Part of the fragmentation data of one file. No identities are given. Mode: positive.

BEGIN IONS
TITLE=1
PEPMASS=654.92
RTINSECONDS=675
644.5645 373
637.2649 371
636.2834 999
635.3520 761
610.2841 200
596.3162 181
510.2065 434
509.2530 689
492.3429 158
491.3615 155
END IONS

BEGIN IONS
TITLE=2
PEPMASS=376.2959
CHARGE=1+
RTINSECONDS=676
369.7061 274
369.0160 236
368.2324 262
361.1433 296
360.1635 911
359.2296 999
333.1909 246
331.1580 204
262.2155 196
216.2476 170
END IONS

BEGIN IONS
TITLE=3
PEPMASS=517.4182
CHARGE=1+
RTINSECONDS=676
510.2072 317
509.2973 173
502.1971 306
501.2794 999
500.3304 763
483.2904 163
482.2122 161
387.2595 169
365.3100 170
176.1219 190
END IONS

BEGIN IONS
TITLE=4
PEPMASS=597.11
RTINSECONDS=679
587.1708 733
579.2841 515
578.3099 999
528.1894 262
515.3149 722
506.1959 373
434.2939 639
425.1774 306
353.2149 377
310.1279 302
END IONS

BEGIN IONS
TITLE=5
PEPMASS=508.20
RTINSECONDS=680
499.3682 114
498.5511 156
490.2334 267
489.2292 391
426.9381 112
426.0729 112
347.1464 999
345.3438 131
328.1741 165
311.2444 133
END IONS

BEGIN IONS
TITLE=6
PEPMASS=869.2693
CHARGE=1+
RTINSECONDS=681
860.9963 108
854.4542 259
853.4026 519
852.2639 316
827.4750 112
826.3633 97
690.3633 93
529.2072 270
528.2728 999
527.2074 670
END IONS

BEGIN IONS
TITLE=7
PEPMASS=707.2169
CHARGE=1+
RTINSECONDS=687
699.8182 165
698.8381 196
692.2985 164
691.2975 394
690.3289 630
689.4963 170
664.3319 186
648.1021 113
366.1825 999
365.1829 956
END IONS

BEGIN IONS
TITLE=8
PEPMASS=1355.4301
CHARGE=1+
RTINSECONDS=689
1295.3828 447
1294.4473 999
1293.3099 799
1193.2771 375
1192.3668 536
1191.3505 726
1174.2633 275
1029.3328 414
851.3837 265
689.3302 266
END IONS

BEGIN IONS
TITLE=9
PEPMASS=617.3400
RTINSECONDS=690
608.0155 125
607.2697 390
600.3149 146
599.2785 435
598.3115 999
572.3615 160
558.3798 371
557.2240 871
556.3574 126
512.4110 160
END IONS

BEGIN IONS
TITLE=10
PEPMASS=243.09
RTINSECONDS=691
227.2192 60
226.1399 142
225.2053 999
224.2086 110
212.2039 26
198.1709 22
197.2113 42
152.0861 20
129.1741 42
112.0573 18
END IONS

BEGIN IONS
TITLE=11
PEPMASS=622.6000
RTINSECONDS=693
613.6161 244
612.6050 244
605.3942 276
604.3313 788
603.2714 999
578.5276 153
577.3522 313
440.3197 303
398.4067 355
396.3124 144
END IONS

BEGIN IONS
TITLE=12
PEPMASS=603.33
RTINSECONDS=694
594.0636 209
593.1735 223
586.2759 282
585.3873 913
584.3436 622
527.2104 242
511.2881 999
422.3018 781
380.2570 927
378.2893 227
END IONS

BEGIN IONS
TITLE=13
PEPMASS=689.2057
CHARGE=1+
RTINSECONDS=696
672.2948 477
631.2646 218
630.2533 699
529.1960 298
528.2181 999
527.2489 440
510.2544 658
509.2566 276
348.2906 231
347.1891 256
END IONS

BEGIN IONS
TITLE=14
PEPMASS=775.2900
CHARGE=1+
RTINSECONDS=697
766.6971 316
758.3853 676
757.4128 999
756.4374 809
744.4202 316
730.1847 316
527.3385 465
451.3306 293
433.1919 312
271.2620 790
END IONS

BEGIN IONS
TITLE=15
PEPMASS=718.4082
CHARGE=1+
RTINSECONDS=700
708.9692 148
701.4662 208
700.3748 671
699.3604 999
673.3834 168
658.3648 143
598.2079 204
597.2119 131
555.3859 127
375.2796 117
END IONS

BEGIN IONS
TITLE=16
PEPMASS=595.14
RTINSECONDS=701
585.5980 263
584.8146 175
578.2224 190
577.2490 657
576.2443 933
558.2035 187
549.2921 279
527.2670 999
464.1143 190
463.2962 233
END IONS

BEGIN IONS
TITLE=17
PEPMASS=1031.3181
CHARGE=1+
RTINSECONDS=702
1015.2219 437
1014.1735 453
974.2412 250
973.2136 234
972.2981 312
870.4762 348
788.4429 230
529.2472 236
528.2034 999
527.2557 581
END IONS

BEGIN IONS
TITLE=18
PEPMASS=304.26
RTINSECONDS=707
288.2399 114
287.1709 625
286.1716 488
285.1283 999
259.1849 119
245.1084 388
244.1269 187
213.1954 133
205.1758 137
175.1359 223
END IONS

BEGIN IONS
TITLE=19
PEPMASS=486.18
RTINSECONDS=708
476.8688 241
476.1717 341
469.2830 161
468.2996 677
467.2848 999
442.3177 126
441.3410 158
368.2979 195
365.2924 508
323.1411 148
END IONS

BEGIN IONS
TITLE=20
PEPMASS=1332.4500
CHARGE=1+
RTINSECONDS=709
1324.1191 507
1315.4098 483
1314.5654 369
1313.3248 763
1312.3864 380
1307.3918 999
1273.7747 585
1263.2316 486
1169.5151 417
482.3337 402
END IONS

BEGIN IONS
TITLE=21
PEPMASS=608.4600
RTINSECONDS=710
599.6301 185
598.6664 387
591.2811 256
590.2869 999
589.2871 843
564.3099 169
563.4526 203
545.3073 191
487.1074 193
436.3255 294
END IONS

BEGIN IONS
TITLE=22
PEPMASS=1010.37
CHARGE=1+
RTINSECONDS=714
993.3328 820
992.3806 553
991.4327 846
990.4148 787
961.1476 366
848.3091 405
758.2385 403
677.3114 401
486.9857 591
325.0606 999
END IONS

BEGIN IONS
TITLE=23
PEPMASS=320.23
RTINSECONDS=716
310.9020 147
310.1651 85
303.1993 303
302.2107 587
301.1996 999
274.2381 111
261.1933 262
260.1609 95
229.2045 149
204.1833 556
END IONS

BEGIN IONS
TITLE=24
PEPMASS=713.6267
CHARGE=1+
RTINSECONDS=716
698.2692 343
697.3910 879
696.3600 999
671.3181 262
670.3320 221
553.3510 215
535.2083 380
528.3617 299
527.1584 940
429.2186 367
END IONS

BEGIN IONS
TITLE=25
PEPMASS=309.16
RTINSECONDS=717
292.1981 41
291.1943 999
290.2040 128
273.3223 310
272.1711 59
265.1759 58
264.3299 237
263.2136 20
225.1736 251
128.1391 20
END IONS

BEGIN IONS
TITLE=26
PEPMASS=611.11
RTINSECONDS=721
602.0149 183
601.0930 439
593.3217 552
592.3154 999
574.2598 150
567.3578 146
566.4210 190
565.4796 138
448.4124 141
355.2003 200
END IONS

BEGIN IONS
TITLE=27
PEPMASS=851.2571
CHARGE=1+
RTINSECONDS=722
792.3522 843
691.3532 166
690.2930 999
689.2797 266
672.2946 562
671.3937 199
528.2197 378
527.2646 235
510.2375 315
509.1928 211
END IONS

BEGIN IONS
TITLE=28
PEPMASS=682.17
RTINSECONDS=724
673.2286 198
672.0115 256
665.4266 255
664.3146 614
663.2996 999
645.4509 168
638.3682 237
621.1152 173
527.3590 277
519.1261 169
END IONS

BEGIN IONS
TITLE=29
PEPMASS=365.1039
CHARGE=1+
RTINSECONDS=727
348.1330 85
347.1174 798
335.1781 34
306.2324 83
305.1725 934
304.1624 44
275.3156 31
204.2084 49
203.1270 999
185.1432 57
END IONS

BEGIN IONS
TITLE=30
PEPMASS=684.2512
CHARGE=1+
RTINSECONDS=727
674.6010 314
667.2461 425
666.2460 999
665.3761 982
648.0929 316
640.3604 239
639.2414 279
527.1481 380
456.2900 250
342.2601 763
END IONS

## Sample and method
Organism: Bacillus
MS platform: LTQ FT
Method: nanoDESI LTQ FT
Material: bacterial colony
Title: MS/MS networking guided analysis of molecule and gene cluster families - Figure 1
Repository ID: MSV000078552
